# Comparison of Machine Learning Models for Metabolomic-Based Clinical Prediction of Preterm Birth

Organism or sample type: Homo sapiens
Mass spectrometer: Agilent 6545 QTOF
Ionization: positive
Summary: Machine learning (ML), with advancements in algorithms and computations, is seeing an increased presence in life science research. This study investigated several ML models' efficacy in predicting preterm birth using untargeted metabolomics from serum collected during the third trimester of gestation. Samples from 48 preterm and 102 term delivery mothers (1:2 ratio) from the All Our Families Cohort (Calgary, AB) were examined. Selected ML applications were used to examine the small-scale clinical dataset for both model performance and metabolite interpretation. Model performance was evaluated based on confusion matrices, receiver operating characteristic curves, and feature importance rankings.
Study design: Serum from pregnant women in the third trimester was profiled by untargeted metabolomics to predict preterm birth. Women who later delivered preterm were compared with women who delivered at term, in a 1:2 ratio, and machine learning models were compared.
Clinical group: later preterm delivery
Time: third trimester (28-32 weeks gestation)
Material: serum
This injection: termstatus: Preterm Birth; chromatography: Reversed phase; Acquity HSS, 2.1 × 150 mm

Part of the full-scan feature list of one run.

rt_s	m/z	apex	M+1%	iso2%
553	324.141	5.1e2	-	-
553	242.117	5.7e2	-	-
553	337.234	4.8e2	-	-
553	70.494	4.3e2	-	-
553	797.521	3.2e2	-	-
553	235.166	4.9e2	-	-
554	410.757	5.3e2	-	-
554	319.186	3.8e2	-	-
554	112.956	4.7e2	-	-
555	159.964	2.7e2	-	-
555	126.961	3.1e2	-	-
555	231.906	2.9e2	-	-
555	410.255	1.1e3	-	-
555	397.254	6.9e2	-	-
556	78.999	3.7e2	-	-
556	227.200	1.0e3	-	-
556	439.229	7.5e2	-	-
556	265.177	2.9e2	-	-
556	101.071	2.8e2	-	-
557	753.494	6.0e2	-	-
557	388.242	1.2e3	-	-
558	305.208	6.3e2	-	-
558	571.354	5.9e2	60	-
558	288.920	3.0e2	-	-
558	325.197	1.4e3	-	-
558	279.098	6.9e2	-	-
558	593.367	4.6e2	-	-
559	99.969	3.2e2	-	-
559	122.963	3.1e2	-	-
559	117.959	2.9e2	-	-
559	139.987	2.9e2	-	-
559	279.192	2.9e2	-	-
559	231.907	2.9e2	-	-
559	156.965	2.3e2	-	-
559	78.999	3.6e2	-	-
560	431.296	1.2e3	23	-
560	266.638	9.6e2	-	-
560	679.458	7.4e2	-	-
560	70.493	3.1e2	-	-
560	274.273	2.6e2	-	-
561	388.744	4.9e2	-	-
561	366.229	4.4e2	-	-
561	709.469	1.0e3	-	-
561	516.304	7.5e2	-	-
561	383.166	4.8e2	-	-
561	305.910	3.2e2	-	-
562	365.171	1.3e3	-	-
562	549.843	4.9e2	-	-
562	524.850	3.4e2	-	-
563	92.006	4.2e2	-	-
563	415.210	3.1e2	-	-
563	527.329	1.0e3	54	-
563	549.341	8.0e2	-	-
563	710.472	3.9e2	-	-
563	314.341	3.5e2	-	-
565	170.097	4.1e2	-	-
565	277.176	3.2e2	-	-
565	110.009	2.8e2	-	-
565	439.229	5.4e2	-	-
565	100.076	3.2e2	-	-
565	274.180	1.4e3	25	-
565	220.935	2.9e2	-	-
566	178.088	1.0e3	-	-
566	228.101	6.9e2	-	-
566	291.156	4.8e2	-	-
566	421.117	3.5e2	-	-
566	401.173	1.3e3	25	-
566	298.177	1.3e3	-	-
566	336.195	9.2e2	45	-
566	220.133	7.2e2	-	-
566	217.158	5.9e2	-	-
566	57.069	5.1e2	-	-
566	367.169	4.7e2	-	-
566	329.207	9.4e2	-	-
566	259.168	9.1e2	-	-
566	258.080	6.4e2	-	-
566	573.364	3.1e2	-	-
567	366.165	1.1e3	-	-
567	418.164	9.0e2	-	-
567	505.817	6.5e2	-	-
567	360.147	4.9e2	-	-
567	666.445	4.7e2	-	-
567	299.105	3.8e2	-	-
567	502.837	3.6e2	-	-
567	274.273	2.7e2	-	-
567	485.144	4.6e2	-	-
568	505.315	1.2e3	-	-
568	305.208	6.5e2	-	-
568	665.443	1.4e3	-	-
569	117.960	2.7e2	-	-
569	92.006	4.2e2	-	-
569	277.177	2.9e2	-	-
570	359.218	7.1e2	-	-
570	387.270	4.0e2	-	-
570	139.987	3.2e2	-	-
571	332.137	5.9e2	-	-
571	480.825	4.7e2	-	-
571	644.402	3.8e2	-	-
571	310.157	3.7e2	-	-
571	484.305	3.0e2	-	-
571	215.582	4.4e2	-	-
572	194.118	2.9e2	-	-
572	126.963	3.4e2	-	-
573	622.419	4.6e2	-	-
573	209.154	4.3e2	-	-
573	138.980	3.8e2	-	-
573	305.910	2.3e2	-	-
573	482.322	4.1e2	-	-
573	622.891	3.8e2	-	-
574	200.201	5.4e2	-	-
574	167.013	4.5e2	-	-
574	214.918	3.8e2	-	-
574	291.647	5.0e2	-	-
574	357.277	3.4e2	-	-
574	243.941	2.5e2	-	-
575	544.338	1.2e3	31	-
575	461.791	9.0e2	-	-
575	383.166	5.0e2	-	-
575	70.494	3.5e2	-	-
576	622.389	5.2e2	-	-
576	566.320	4.3e2	-	-
576	284.331	6.0e2	-	-
576	112.956	3.4e2	-	-
577	279.156	8.0e2	-	-
577	168.578	4.0e2	-	-
577	99.969	3.4e2	-	-
578	313.096	4.6e2	-	-
578	197.096	3.2e2	-	-
578	525.301	9.2e2	-	-
578	258.623	7.0e2	-	-
578	578.393	5.7e2	-	-
578	412.320	3.2e2	-	-
578	101.071	2.6e2	-	-
579	526.294	7.2e2	-	-
579	500.273	9.4e2	-	-
579	291.231	9.2e2	-	-
579	179.107	6.3e2	-	-
579	123.043	2.9e2	-	-
579	439.778	8.6e2	-	-
580	100.076	2.5e2	-	-
580	479.294	5.5e2	-	-
580	436.799	4.5e2	-	-
580	270.623	4.0e2	-	-
580	524.273	3.4e2	-	-
580	157.083	1.1e3	-	-
580	600.375	7.8e2	58	-
581	502.291	1.3e3	27	-
581	112.956	3.3e2	-	-
581	578.363	8.7e2	67	-
581	70.494	3.8e2	-	-
581	347.218	2.8e2	-	-
582	855.562	2.9e2	-	-
582	348.164	3.4e2	-	-
582	250.178	4.4e2	-	-
582	223.988	3.3e2	-	-
583	200.201	8.3e2	-	-
583	619.255	3.7e2	-	-
583	568.337	1.2e3	31	-
583	627.297	8.6e2	-	-
583	303.647	4.3e2	-	-
583	271.657	3.6e2	-	-
583	575.885	2.6e2	-	-
583	604.290	1.0e3	-	-
583	610.306	7.8e2	-	-
583	280.649	7.5e2	-	-
583	287.130	6.5e2	-	-
583	330.117	3.1e2	-	-
584	539.312	1.1e3	65	-
584	289.631	6.6e2	-	-
584	621.280	6.0e2	-	-
584	590.319	5.4e2	-	-
584	287.632	6.5e2	-	-
584	551.311	5.3e2	47	-
584	628.297	3.6e2	-	-
584	605.294	2.7e2	-	-
585	299.218	6.4e2	-	-
585	453.244	1.1e3	-	-
585	811.536	4.9e2	-	-
585	414.785	3.8e2	-	-
585	347.179	3.3e2	-	-
585	523.345	3.4e2	-	-
585	300.633	3.1e2	-	-
586	553.871	3.4e2	-	-
586	417.764	6.8e2	-	-
586	291.192	4.5e2	-	-
587	533.364	1.3e3	-	-
587	314.341	5.5e2	-	-
587	556.349	1.1e3	75	-
587	219.196	4.8e2	-	-
587	273.109	1.4e3	-	-
587	101.071	2.7e2	-	-
588	307.166	7.6e2	-	-
588	411.270	6.9e2	-	-
588	534.366	5.0e2	-	-
588	327.214	3.1e2	-	-
588	943.988	2.9e2	-	-
589	126.964	3.6e2	-	-
589	347.160	1.2e3	31	-
589	454.291	4.6e2	-	-
589	319.223	4.5e2	-	-
589	184.003	3.9e2	-	-
589	249.183	3.9e2	-	-
589	377.171	3.5e2	-	-
590	531.858	5.5e2	-	-
590	279.195	7.4e2	-	-
590	117.959	2.9e2	-	-
590	113.963	3.8e2	-	-
590	391.164	3.2e2	-	-
591	767.510	8.2e2	46	-
592	263.198	4.8e2	-	-
592	737.500	4.6e2	-	-
592	395.250	1.3e3	44	-
592	534.838	9.1e2	37	-
592	139.987	3.7e2	-	-
592	194.116	3.4e2	-	-
593	124.964	9.2e2	-	-
593	167.013	3.4e2	-	-
593	288.920	3.0e2	-	-
593	214.918	4.0e2	-	-
593	78.999	3.5e2	-	-
594	339.213	8.1e2	-	-
594	99.969	3.5e2	-	-
594	673.422	3.0e2	-	-
594	501.332	3.7e2	-	-
594	373.236	3.6e2	-	-
595	412.319	3.3e2	-	-
595	510.347	3.8e2	-	-
596	110.008	3.1e2	-	-
596	512.825	1.1e3	37	-
596	724.488	4.9e2	-	-
597	651.409	4.8e2	68	-
597	317.207	3.6e2	-	-
597	723.484	1.3e3	-	-
597	509.845	5.9e2	-	-
597	218.107	5.5e2	-	-
597	315.194	5.4e2	-	-
597	270.315	3.3e2	-	-
597	412.319	3.0e2	-	-
597	203.971	2.5e2	-	-
597	197.594	6.5e2	-	-
597	546.354	3.8e2	-	-
598	274.180	9.9e2	-	-
598	332.138	5.3e2	-	-
598	400.125	5.0e2	-	-
598	165.054	4.6e2	-	-
598	221.116	4.2e2	-	-
598	368.218	3.8e2	-	-
598	100.076	3.8e2	-	-
598	435.135	3.2e2	-	-
598	203.107	5.4e2	-	-
598	177.080	4.4e2	-	-
598	421.745	3.3e2	-	-
598	321.239	2.8e2	-	-
598	450.151	2.7e2	-	-
598	249.184	1.4e3	-	-
598	332.221	1.2e3	24	-
598	165.075	6.3e2	-	-
598	349.167	4.6e2	-	-
599	410.147	6.9e2	-	-
599	370.257	4.5e2	-	-
599	670.313	4.4e2	-	-
599	408.122	4.3e2	-	-
599	449.148	1.1e3	-	-
599	629.898	4.7e2	-	-
599	214.917	3.6e2	-	-
599	489.338	9.9e2	-	-
599	487.832	6.0e2	-	-
599	639.385	5.1e2	-	-
600	110.008	3.3e2	-	-
600	490.812	1.0e3	39	-
600	629.396	8.0e2	-	-
600	539.317	4.1e2	-	-
600	479.319	3.6e2	-	-
600	167.013	3.0e2	-	-
600	126.961	2.7e2	-	-
600	270.314	2.6e2	-	-
600	70.494	3.8e2	-	-
601	400.721	3.0e2	-	-
601	943.987	2.7e2	-	-
602	476.273	1.3e3	-	-
602	305.208	4.0e2	-	-
602	488.334	3.2e2	-	-
602	269.208	3.5e2	-	-
602	214.918	2.7e2	-	-
602	145.955	2.6e2	-	-
602	246.623	7.6e2	-	-
603	680.462	4.7e2	-	-
603	126.964	2.9e2	-	-
603	604.906	2.8e2	-	-
603	327.192	5.9e2	-	-
603	101.071	3.5e2	-	-
603	64.015	3.2e2	-	-
603	160.955	3.2e2	-	-
604	429.142	6.4e2	-	-
604	78.999	3.8e2	-	-
604	140.995	3.3e2	-	-
604	203.971	2.7e2	-	-
604	279.156	3.8e2	-	-
605	607.383	1.1e3	-	-
605	505.310	3.1e2	-	-
605	250.178	3.6e2	-	-
605	202.591	2.9e2	-	-
606	607.885	6.2e2	-	-
607	467.260	6.3e2	-	-
607	297.146	1.4e3	42	-
607	603.297	8.7e2	-	-
607	580.290	7.5e2	-	-
607	465.819	6.0e2	-	-
607	296.145	4.1e2	-	-
607	349.059	4.0e2	-	-
607	309.622	3.9e2	-	-
607	280.171	3.7e2	-	-
608	298.144	5.5e2	-	-
608	598.274	3.5e2	-	-
608	412.320	3.1e2	-	-
608	618.246	3.0e2	-	-
608	515.312	1.1e3	60	-
608	586.307	7.7e2	-	-
608	295.643	5.0e2	-	-
608	445.312	3.5e2	-	-
608	269.643	3.3e2	-	-
608	568.335	1.1e3	-	-
608	292.654	9.3e2	-	-
608	597.280	7.4e2	-	-
608	457.305	3.5e2	-	-
608	595.255	3.2e2	-	-
608	98.984	2.9e2	-	-
608	313.670	2.6e2	-	-
609	267.172	6.3e2	-	-
609	276.633	4.9e2	-	-
609	604.906	2.8e2	-	-
609	293.156	4.8e2	-	-
609	569.339	4.7e2	-	-
610	585.370	1.3e3	67	-
610	582.892	3.7e2	-	-
611	91.008	1.1e3	-	-
611	212.053	3.9e2	-	-
611	943.990	2.4e2	-	-
611	869.578	3.6e2	-	-
611	296.146	2.8e2	-	-
612	635.432	1.3e3	30	-
612	563.859	9.3e2	-	-
612	78.999	3.5e2	-	-
612	140.995	2.8e2	-	-
613	443.806	6.2e2	-	-
613	114.956	2.8e2	-	-
613	117.960	3.0e2	-	-
613	343.223	1.1e3	-	-
613	560.879	5.6e2	-	-
614	564.359	4.2e2	-	-
614	523.357	3.4e2	-	-
614	110.009	3.3e2	-	-
615	522.354	1.3e3	-	-
615	319.223	7.5e2	-	-
615	269.207	3.5e2	-	-
615	64.016	3.3e2	-	-
615	544.336	6.0e2	-	-
615	280.654	5.2e2	-	-
615	126.964	3.6e2	-	-
615	100.076	3.1e2	-	-
615	112.018	2.7e2	-	-
616	113.963	3.1e2	-	-
617	424.773	8.2e2	-	-
617	287.197	3.5e2	-	-
617	825.552	4.6e2	-	-
617	85.941	3.3e2	-	-
617	214.918	3.1e2	-	-
617	943.988	2.9e2	-	-
618	538.866	5.3e2	68	-
618	243.135	5.2e2	-	-
618	167.013	3.7e2	-	-
618	92.006	4.7e2	-	-
618	680.430	3.7e2	-	-
618	530.352	3.5e2	-	-
618	70.991	1.4e3	-	-
618	140.951	7.7e2	-	-
618	204.138	7.6e2	-	-
618	225.911	2.6e2	-	-
619	96.960	3.5e2	-	-
619	114.956	3.3e2	-	-
619	145.955	3.0e2	-	-
620	480.307	1.4e3	27	-
621	198.601	4.8e2	-	-
621	502.288	4.7e2	-	-
621	658.919	4.0e2	-	-
621	178.591	3.3e2	-	-
621	259.631	4.5e2	-	-
621	184.003	4.2e2	-	-
621	461.283	3.9e2	-	-
621	64.016	2.9e2	-	-
621	250.178	3.4e2	-	-
622	658.417	5.9e2	-	-
622	157.575	5.7e2	-	-
622	542.346	4.8e2	-	-
622	412.319	3.0e2	-	-
622	591.406	8.3e2	41	-
622	399.174	5.6e2	-	-
622	416.163	3.5e2	-	-
622	333.144	3.1e2	-	-
622	460.277	3.1e2	-	-
